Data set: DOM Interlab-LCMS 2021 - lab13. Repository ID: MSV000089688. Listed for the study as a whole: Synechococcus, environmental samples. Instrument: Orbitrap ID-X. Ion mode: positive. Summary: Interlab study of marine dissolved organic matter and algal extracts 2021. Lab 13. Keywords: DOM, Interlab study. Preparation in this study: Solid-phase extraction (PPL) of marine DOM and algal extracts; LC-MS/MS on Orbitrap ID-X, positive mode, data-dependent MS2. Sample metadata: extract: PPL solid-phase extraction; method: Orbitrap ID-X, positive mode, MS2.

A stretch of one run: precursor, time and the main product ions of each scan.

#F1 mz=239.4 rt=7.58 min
239.4 381
221.3 478
203.3 204
197.3 247
179.3 527
163.2 280
161.3 309
153.2 182
139.2 290
137.2 604
125.2 789
123.2 52
121.2 188
107.2 392
97.2 344
95.2 311
85.1 999
83.1 178
69.1 22

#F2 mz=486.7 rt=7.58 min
469.7 367
469.6 624
451.6 895
451.6 999
437.6 500
437.6 924
433.6 568
423.6 470
419.6 835
419.5 876
419.5 182
409.6 419
405.6 431
401.6 459
391.5 793
377.5 481
373.5 455
359.5 528

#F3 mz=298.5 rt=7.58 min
298.5 115
298.5 274
281.4 155
280.4 167
263.4 107
249.4 144
238.4 999
221.3 102
196.3 516
189.2 46
179.2 116
174.2 709
137.2 108
136.2 229
125.2 215
114.2 494
95.2 195

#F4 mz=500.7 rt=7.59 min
500.8 197
500.7 184
484.7 306
483.7 528
466.6 417
465.7 471
465.6 999
451.6 825
451.6 384
447.6 486
447.6 401
433.6 681
423.6 441
419.6 392
419.5 418
415.6 430
405.6 757
391.5 406
387.5 488
373.5 475
373.5 222
355.5 358

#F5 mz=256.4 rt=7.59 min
256.5 315
239.4 614
221.3 340
197.3 173
196.3 379
196.3 152
193.2 104
179.3 361
165.2 148
161.3 215
139.2 999
137.2 344
133.2 149
125.2 213
121.2 230
107.2 195
93.2 177
85.1 223

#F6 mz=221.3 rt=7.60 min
221.3 999
221.3 268
207.9 59
203.3 381
189.2 126
179.3 501
175.3 314
163.2 418
161.3 773
147.2 73
146.9 61
137.2 676
133.2 418
133.2 236
121.2 567
120.2 254
119.2 247
105.2 359
95.2 270
93.2 277
85.1 399
69.1 265

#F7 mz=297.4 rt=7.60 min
297.4 528
279.4 377
265.4 555
247.3 567
238.4 609
237.3 999
219.3 710
205.3 756
191.3 573
191.3 373
177.3 705
173.3 384
163.2 682
159.2 394
149.2 399
107.2 363

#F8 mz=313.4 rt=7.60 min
313.6 750
313.5 495
295.5 999
281.4 350
253.4 606
235.4 369
235.3 519
221.3 324
221.3 511
207.3 389
203.3 384
193.3 522
175.2 323
151.2 324
147.2 330
123.2 314

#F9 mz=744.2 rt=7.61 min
744.2 999
744.0 120
740.2 68
727.2 126
726.2 97
709.9 71
529.7 63
405.5 97
393.4 68
388.2 57
286.5 181
276.5 91
201.9 67
199.6 60
173.5 73
172.3 172
161.7 63
150.3 81
146.9 70
146.8 102
137.0 63
135.2 186
124.2 101
123.2 61
123.1 60
114.2 90
109.1 73
101.0 74

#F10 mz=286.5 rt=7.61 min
286.5 133
286.5 35
286.5 32
254.4 28
227.3 28
181.3 27
172.3 999
154.3 431
137.2 27
119.2 31
114.2 908
109.2 104
95.2 34
93.2 28
69.1 39
67.1 32

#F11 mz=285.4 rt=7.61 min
253.4 538
249.4 324
235.3 481
225.3 617
221.3 389
207.3 820
193.3 999
179.3 374
175.2 521
165.3 484
161.3 303
151.2 330
147.2 484
123.2 354
119.2 355
109.2 372
69.1 183

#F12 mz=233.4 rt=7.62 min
233.4 999
233.4 92
233.3 153
216.3 128
201.3 45
198.3 103
173.3 160
159.2 106
156.3 276
155.3 81
152.1 76
149.3 83
146.8 40
145.2 98
145.2 81
131.2 87
130.2 237
129.2 156
108.1 75
97.2 80

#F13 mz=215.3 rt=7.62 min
197.3 160
165.3 84
155.3 612
137.2 131
129.2 999
123.2 67
119.2 101
113.2 202
109.2 52
109.2 56
101.2 385
97.2 527
95.2 191
71.2 45
71.1 101
69.1 427

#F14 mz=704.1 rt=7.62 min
704.1 999
704.0 35
672.1 22
637.8 18
617.0 81
616.0 175
489.3 13
444.7 15
273.4 14
270.8 14
266.4 18
255.4 14
248.4 55
245.3 14
237.3 16
225.3 17
221.3 21
220.4 140
202.3 16
192.3 13
190.3 151
183.2 15
181.8 17
181.3 18
173.5 134
167.2 15
165.6 14
113.9 15

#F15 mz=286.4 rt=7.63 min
286.6 75
286.5 122
286.5 88
286.5 82
269.4 78
254.4 101
251.4 54
237.3 49
191.3 49
172.3 999
167.2 56
154.3 407
114.2 783
109.2 91
95.2 42
95.1 67

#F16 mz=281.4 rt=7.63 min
281.5 999
281.4 754
249.4 304
249.4 298
221.3 465
221.3 322
217.3 341
206.3 410
203.3 469
189.3 277
189.2 169
179.3 274
175.3 307
173.5 264
165.3 300
163.2 280
161.3 307
85.1 148

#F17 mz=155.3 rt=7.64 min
155.3 162
155.3 163
155.2 90
155.2 73
146.9 46
146.9 53
146.8 28
146.8 28
141.1 31
127.2 82
114.2 582
114.1 130
113.2 485
109.2 87
100.0 31
97.2 999
95.2 447
95.1 176
91.0 35
81.2 115
79.1 104
73.1 84
73.0 28
73.0 88
71.1 125
67.1 278
58.0 26

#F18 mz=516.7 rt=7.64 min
487.7 285
484.7 413
483.7 818
483.6 408
469.6 664
465.7 301
465.6 587
452.6 427
451.6 999
451.6 410
437.6 574
433.6 526
423.6 542
423.5 645
419.5 560
405.6 507
391.5 558
373.5 519
359.5 364
331.4 407

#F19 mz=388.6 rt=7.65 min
388.7 260
388.6 999
371.5 342
353.5 675
353.5 477
339.5 382
339.4 577
321.5 698
311.4 533
293.4 519
293.4 518
279.4 333
279.4 397
275.4 450
261.4 395
233.3 336
233.3 345

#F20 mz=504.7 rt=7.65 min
504.8 999
504.8 66
504.7 52
504.7 45
473.7 56
469.7 69
469.6 167
455.6 151
451.6 89
451.6 95
438.6 64
437.6 101
437.6 190
423.5 78
419.6 79
419.5 76
409.6 105
405.5 74
391.5 89
377.5 99
349.5 71
331.4 82

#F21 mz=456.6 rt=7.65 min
456.7 208
439.6 548
439.6 881
421.6 914
421.6 999
407.6 590
407.5 956
403.6 440
393.5 529
389.5 528
389.5 698
379.5 464
375.5 476
361.5 467
361.5 783
347.5 487
329.4 381

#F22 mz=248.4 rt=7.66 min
248.4 48
216.4 24
199.3 305
185.3 35
171.3 50
167.2 874
153.2 42
139.2 999
121.2 90
115.2 23
111.2 161
93.2 197
83.2 30
55.1 30

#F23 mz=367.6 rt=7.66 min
367.6 329
351.5 539
350.5 288
336.5 407
333.5 332
333.5 365
319.4 277
291.4 263
289.4 346
289.4 292
271.4 262
257.4 286
229.3 307
201.3 283
175.3 293
117.2 999

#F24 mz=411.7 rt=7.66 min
411.7 999
395.6 54
395.5 20
394.7 65
393.7 297
380.5 18
377.5 52
375.6 39
363.5 26
363.5 19
349.5 21
345.5 27
335.5 20
317.5 34
299.4 18
262.5 19
258.4 23
257.4 17
201.3 31
115.2 15

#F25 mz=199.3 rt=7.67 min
181.3 66
167.2 373
163.3 117
149.2 36
145.2 31
139.2 999
135.3 38
121.2 39
121.2 87
115.2 28
111.2 262
111.2 72
93.2 250
83.2 85
79.1 53
57.1 155
55.1 42
55.1 168

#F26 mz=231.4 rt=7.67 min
199.3 44
185.3 23
171.3 39
167.2 579
153.2 37
139.2 999
121.2 112
111.2 211
93.2 294
83.2 54
79.1 25
55.1 61

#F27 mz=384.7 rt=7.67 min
384.6 165
368.6 167
367.6 791
367.5 252
367.5 195
349.5 295
349.5 190
335.5 216
335.4 247
307.4 248
289.4 165
289.4 170
275.4 178
233.4 202
175.3 458
117.2 999

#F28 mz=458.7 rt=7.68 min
458.7 161
458.7 137
458.7 196
441.6 607
423.6 366
423.6 999
409.6 788
405.6 366
395.6 332
391.5 752
381.5 374
377.5 362
373.5 345
363.5 617
349.5 409
345.5 378
331.4 441
317.5 336
303.4 346

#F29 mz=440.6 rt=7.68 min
440.6 656
423.6 970
408.6 844
408.6 435
405.6 501
405.6 999
391.5 890
377.5 447
373.5 645
363.5 598
345.5 644
331.4 447
317.5 350
313.4 333
303.4 333
285.4 396

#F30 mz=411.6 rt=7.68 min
411.7 999
411.6 46
395.6 98
395.5 39
394.7 28
394.5 37
393.7 323
380.5 37
379.5 42
377.5 89
375.6 38
363.5 65
361.5 36
349.5 47
345.5 54
333.5 37
317.5 40
301.4 36
273.4 40

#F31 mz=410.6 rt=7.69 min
410.6 584
393.7 730
393.6 361
393.5 999
379.5 319
378.5 339
375.6 385
375.5 699
361.5 638
347.5 364
343.5 316
333.5 539
319.4 317
315.4 500
301.4 339
287.4 398
273.4 376

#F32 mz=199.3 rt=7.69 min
181.3 55
167.2 367
163.3 111
149.2 35
139.2 999
135.3 39
121.2 41
121.2 90
115.2 28
111.2 254
111.2 74
97.2 33
93.2 238
83.2 91
79.1 60
57.1 145
55.1 41
55.1 158

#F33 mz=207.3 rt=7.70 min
207.4 309
207.3 252
207.3 268
189.3 375
173.5 160
167.2 122
162.2 37
149.2 389
147.3 613
147.2 161
147.2 45
144.1 241
137.2 999
126.1 180
123.2 618
121.1 60
119.2 300
107.2 488
105.2 213
103.1 112
95.2 274
91.1 133
85.0 830
71.1 454
69.1 25
57.0 28

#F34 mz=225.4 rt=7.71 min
225.4 371
189.3 133
167.3 665
165.3 152
162.2 31
149.2 268
147.3 257
137.2 268
125.2 135
123.2 156
123.2 999
123.2 52
121.2 125
119.2 134
118.1 31
107.2 362
105.2 128
95.2 199
85.0 71
81.2 136
55.1 36

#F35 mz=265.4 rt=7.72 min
265.5 254
265.4 614
247.4 348
233.3 368
219.4 313
215.3 200
205.3 422
205.3 324
187.3 527
177.3 214
163.2 999
159.3 308
157.2 74
149.2 342
145.2 215
139.2 86
131.2 216
121.1 78
107.2 468
97.1 315

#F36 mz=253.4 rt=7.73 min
223.3 733
223.3 176
205.3 331
205.3 370
195.3 900
195.3 356
181.3 456
177.3 605
163.2 815
149.2 469
149.2 338
135.2 999
135.2 201
121.2 548
109.2 366
107.2 562
93.2 338
81.2 437

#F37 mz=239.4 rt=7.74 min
239.4 529
221.3 555
207.3 167
197.3 228
179.3 677
163.2 252
161.3 367
155.3 168
153.2 179
139.2 279
137.2 666
125.2 714
123.2 71
121.2 226
107.2 410
97.2 340
95.2 343
85.1 999
69.1 30

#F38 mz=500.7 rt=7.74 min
500.8 324
484.7 309
483.7 291
483.7 599
465.7 547
465.6 999
451.6 850
447.6 396
447.6 482
433.6 449
433.6 797
423.6 546
419.6 391
419.5 430
415.6 407
405.6 705
391.5 457
387.5 479
373.5 544
345.5 410
327.4 455

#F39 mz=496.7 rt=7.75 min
496.8 684
496.7 320
496.7 268
496.7 247
480.7 450
479.7 312
479.7 999
479.6 382
464.7 226
462.6 367
461.7 353
461.6 903
461.6 356
447.6 802
447.6 474
443.6 386
429.6 712
419.6 398
419.6 368
401.6 652
401.5 350
387.5 357
383.5 388
369.5 392
341.5 427

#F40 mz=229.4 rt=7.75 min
179.3 466
173.5 333
171.3 643
165.3 312
161.3 670
155.3 435
139.2 478
137.2 735
133.2 653
119.2 828
111.2 999
109.2 318
101.1 70
97.2 323
95.2 385
93.2 499
83.2 497
55.1 129

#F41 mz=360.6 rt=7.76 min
360.6 725
342.6 195
324.6 82
190.3 333
173.3 74
172.3 999
158.3 211
155.3 263
140.2 519
123.2 209
112.2 104
102.2 42
98.2 141
98.2 59
95.2 444
81.2 92

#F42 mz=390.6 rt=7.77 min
390.7 999
390.6 109
390.5 145
359.5 195
355.5 178
341.5 195
327.5 127
323.4 193
313.4 150
309.4 106
295.4 208
281.4 143
277.4 97
263.4 183
235.3 151
231.3 82
173.5 97
164.3 121
149.2 153

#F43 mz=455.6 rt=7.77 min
439.6 381
439.6 815
421.6 788
421.6 999
407.6 423
407.5 915
403.6 401
389.5 512
389.5 722
379.5 443
361.5 622
347.5 381
343.5 363
329.4 428
301.4 419
285.4 363

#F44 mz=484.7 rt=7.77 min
484.7 268
484.7 200
468.7 247
467.7 715
467.6 361
450.6 332
449.7 396
449.6 999
449.6 340
435.6 715
435.6 447
431.6 450
417.6 740
407.6 362
403.5 337
399.5 375
389.5 556
389.5 358
371.5 410
357.5 422
329.5 349

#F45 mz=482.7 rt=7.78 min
482.7 378
482.7 505
465.7 414
465.6 739
447.6 769
447.6 999
433.6 428
433.6 753
429.6 400
415.6 474
415.6 626
405.6 535
401.6 366
387.6 347
387.5 652
369.5 336
355.5 350
341.5 375
327.4 306

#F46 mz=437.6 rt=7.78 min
421.6 989
421.6 929
406.6 479
403.6 999
403.5 541
389.5 649
389.5 635
375.5 446
371.5 504
361.5 500
361.5 721
343.5 615
343.5 502
329.5 443
329.4 445
301.4 411

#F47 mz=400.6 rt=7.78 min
400.6 426
383.5 734
383.5 565
365.5 999
351.5 779
351.5 530
337.5 368
337.5 384
333.5 741
323.5 463
323.4 495
305.4 725
291.4 473
291.4 371
287.4 507
273.4 433
231.3 173

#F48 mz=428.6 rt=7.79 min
413.6 534
413.6 457
395.6 999
395.5 693
381.5 812
381.5 752
377.5 484
363.5 851
353.5 448
349.5 419
345.5 409
335.5 675
335.4 527
321.5 419
317.5 716
303.4 477

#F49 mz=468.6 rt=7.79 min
468.7 275
468.7 436
468.7 551
451.6 854
451.6 879
433.6 999
433.6 668
419.6 668
419.5 800
415.6 456
405.6 478
401.6 619
401.5 452
391.5 487
373.5 499
373.5 494
359.5 343
355.5 413
341.5 366

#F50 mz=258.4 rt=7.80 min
258.5 53
258.4 51
241.4 287
223.4 423
208.3 28
205.3 136
195.3 94
177.3 122
125.2 51
121.2 75
113.2 999
111.2 431
97.2 31
93.2 31
85.1 32
55.1 30

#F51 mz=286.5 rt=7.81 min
286.5 22
286.5 101
286.5 24
237.3 37
209.3 22
191.3 22
173.5 24
167.2 22
158.3 999
140.2 362
123.2 46
122.2 20
112.2 22
97.2 72
95.2 154
81.2 25
